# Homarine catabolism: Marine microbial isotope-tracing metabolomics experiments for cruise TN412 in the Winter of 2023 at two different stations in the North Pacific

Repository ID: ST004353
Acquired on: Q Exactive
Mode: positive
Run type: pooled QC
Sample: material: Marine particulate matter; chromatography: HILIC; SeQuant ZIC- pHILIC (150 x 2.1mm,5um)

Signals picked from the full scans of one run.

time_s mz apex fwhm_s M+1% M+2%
558 119.084 3.5e4 14 - -
558 140.107 3.3e4 45 - -
559 226.119 5.1e4 15 - -
560 130.086 1.7e5 12 - -
560 112.051 6.8e4 11 - -
561 368.067 4.6e4 14 - -
561 250.858 4.0e4 7 - -
562 198.124 1.7e5 13 - -
562 94.546 5.9e4 51 - -
562 185.920 3.5e4 9 - -
564 126.895 1.8e5 31 - -
564 74.061 1.7e5 22 - -
564 124.898 1.7e5 30 - -
564 140.038 5.0e4 21 - -
564 112.175 4.6e4 16 - -
564 97.040 3.6e4 63 - -
564 335.986 3.3e4 8 - -
565 168.066 5.1e4 15 - -
565 154.134 3.7e4 15 - -
565 162.076 3.5e4 13 - -
566 210.145 1.6e5 13 - -
566 224.095 1.1e5 9 - -
566 174.113 6.9e4 13 - -
566 88.113 6.2e4 87 - -
566 209.142 6.0e4 14 - -
566 210.058 4.8e4 39 - -
566 112.421 3.6e4 8 - -
567 113.110 1.4e5 13 - -
567 220.118 7.3e4 10 - -
567 127.050 4.1e4 17 - -
567 349.744 3.4e4 23 - -
568 98.985 8.7e4 10 - -
568 112.062 4.2e4 25 - -
569 81.045 8.2e4 5 - -
569 395.759 4.1e4 14 - -
571 134.081 8.5e4 15 - -
571 109.076 7.2e4 16 - -
571 155.011 6.3e4 10 - -
571 112.421 3.4e4 7 - -
572 146.081 1.9e5 15 - -
572 402.712 5.5e4 20 - -
572 202.932 4.1e4 25 - -
572 172.097 4.0e4 27 - -
572 300.804 4.0e4 16 - -
572 226.984 4.0e4 25 - -
572 243.958 3.4e4 25 - -
572 69.045 3.2e4 37 - -
573 186.954 2.4e5 25 - -
573 202.967 8.0e4 19 - -
573 116.985 6.6e4 15 - -
573 94.546 6.3e4 10 - -
573 283.907 5.7e4 22 - -
573 610.699 4.4e4 11 - -
573 200.934 4.1e4 22 - -
573 159.031 3.7e4 48 - -
573 131.082 3.5e4 18 - -
573 257.267 3.3e4 40 - -
573 145.927 3.1e4 22 - -
574 61.040 3.3e5 81 - -
574 178.107 1.6e5 12 - -
574 95.050 6.8e4 10 - -
574 114.987 6.0e4 17 - -
574 216.096 4.7e4 31 - -
574 156.079 4.1e4 10 - -
574 225.079 3.7e4 13 - -
574 188.952 3.7e4 19 - -
574 233.112 3.4e4 31 - -
574 70.066 2.8e5 7 - -
574 184.956 2.1e5 24 13 -
574 242.880 4.7e4 16 - -
574 315.833 3.5e4 15 - -
574 95.019 3.2e4 30 - -
574 310.890 3.2e4 14 - -
575 397.757 7.3e4 16 - -
575 506.794 3.8e4 8 - -
575 229.978 3.8e4 28 - -
575 60.058 3.2e4 10 - -
576 225.983 2.9e5 25 - -
576 240.109 1.3e5 14 - -
576 298.806 3.8e4 16 - -
576 228.232 3.4e4 41 - -
577 227.980 3.2e5 23 - -
577 170.118 6.9e4 11 - -
577 399.755 4.6e4 18 - -
577 285.905 4.3e4 20 - -
577 312.888 3.6e4 14 - -
577 159.077 3.4e4 10 - -
578 196.097 7.3e4 10 - -
578 414.120 3.8e4 18 - -
578 281.909 3.7e4 23 - -
579 204.965 7.2e4 24 - -
579 121.040 5.7e4 13 - -
579 442.192 5.4e4 9 - -
579 288.862 4.9e4 28 - -
579 241.960 3.2e4 18 - -
580 288.203 4.6e4 26 - -
580 222.113 4.5e4 37 - -
580 228.982 4.0e4 25 - -
580 113.000 3.8e4 11 - -
580 93.045 3.2e4 23 - -
581 192.123 1.6e5 13 - -
581 414.162 5.6e4 19 - -
581 260.197 3.2e4 18 - -
581 404.710 3.1e4 4 - -
582 260.113 1.9e5 9 - -
582 158.118 1.9e5 12 - -
582 117.068 1.2e5 11 - -
582 238.094 4.3e4 36 - -
583 121.088 4.5e4 9 - -
584 64.017 6.6e4 62 - -
584 68.050 3.2e4 10 - -
585 139.018 3.4e5 79 8 -
585 122.085 1.8e5 10 - -
585 424.104 6.1e4 9 - -
585 72.045 3.3e4 23 - -
586 366.051 2.5e5 11 - -
586 94.546 5.8e4 13 - -
586 244.944 4.2e4 15 - -
586 121.081 4.1e4 10 - -
586 225.079 3.7e4 10 - -
586 213.124 3.3e4 9 - -
586 290.860 3.2e4 10 - -
587 165.095 8.6e4 13 - -
587 185.920 5.0e4 11 - -
587 411.109 4.8e4 9 - -
587 183.922 3.5e4 15 - -
588 284.099 1.6e5 14 14 -
588 113.110 1.2e5 17 - -
588 191.074 7.4e4 12 - -
588 244.095 6.1e4 11 - -
588 60.058 3.6e4 10 - -
589 115.123 5.6e4 53 - -
589 107.071 3.6e4 20 - -
590 312.041 1.1e5 30 - -
590 120.066 4.9e4 14 - -
590 306.081 3.1e4 13 - -
590 252.144 4.2e4 20 - -
590 103.051 3.4e4 32 - -
591 112.051 5.4e4 5 - -
591 67.055 4.7e4 189 - -
591 250.858 4.3e4 11 - -
591 284.197 4.0e4 26 - -
592 132.102 2.6e5 3 - -
592 154.072 1.5e5 12 - -
592 124.004 4.0e4 21 - -
592 170.058 3.5e4 21 - -
593 274.057 6.9e4 18 - -
593 187.108 5.9e4 16 - -
593 354.099 3.5e4 13 - -
593 195.975 3.5e4 17 - -
594 186.113 5.9e4 17 - -
595 142.052 1.0e5 84 - -
595 341.104 4.0e4 15 - -
596 144.102 1.7e5 13 - -
596 94.546 8.4e4 11 - -
597 146.081 1.8e5 18 - -
598 120.972 1.2e5 21 - -
598 237.987 5.8e4 22 - -
598 143.030 3.8e4 33 - -
598 220.920 3.4e4 14 - -
599 123.067 3.5e5 5 - -
599 136.087 3.1e5 5 - -
599 126.066 2.8e5 6 - -
599 74.061 1.9e5 58 - -
599 152.082 1.9e5 5 - -
599 438.160 1.9e5 13 23 -
599 138.066 1.8e5 5 - -
599 117.066 1.8e5 5 - -
599 102.067 1.8e5 5 - -
599 177.058 1.7e5 13 14 -
599 114.067 1.7e5 5 - -
599 170.092 1.6e5 7 - -
599 166.098 1.6e5 4 - -
599 186.944 1.5e5 17 - -
599 128.082 1.5e5 7 - -
599 208.119 1.4e5 5 - -
599 111.092 1.4e5 7 - -
599 178.108 1.4e5 14 - -
599 153.077 1.3e5 5 - -
599 108.056 1.3e5 4 - -
599 100.051 1.2e5 4 - -
599 109.076 1.1e5 4 - -
599 188.093 9.7e4 4 - -
599 195.088 9.5e4 4 - -
599 96.056 9.0e4 5 - -
599 157.097 8.9e4 20 - -
599 184.108 8.3e4 5 - -
599 138.055 8.1e4 5 - -
599 129.066 8.1e4 3 - -
599 135.067 6.4e4 6 - -
599 259.130 5.9e4 7 - -
599 99.092 5.4e4 4 - -
599 191.111 5.0e4 25 - -
599 195.123 4.9e4 7 - -
599 88.051 4.3e4 13 - -
599 84.045 4.3e4 9 - -
599 162.929 3.7e4 10 - -
600 303.155 1.1e5 13 - -
600 152.074 9.6e4 7 - -
600 109.082 7.1e4 11 - -
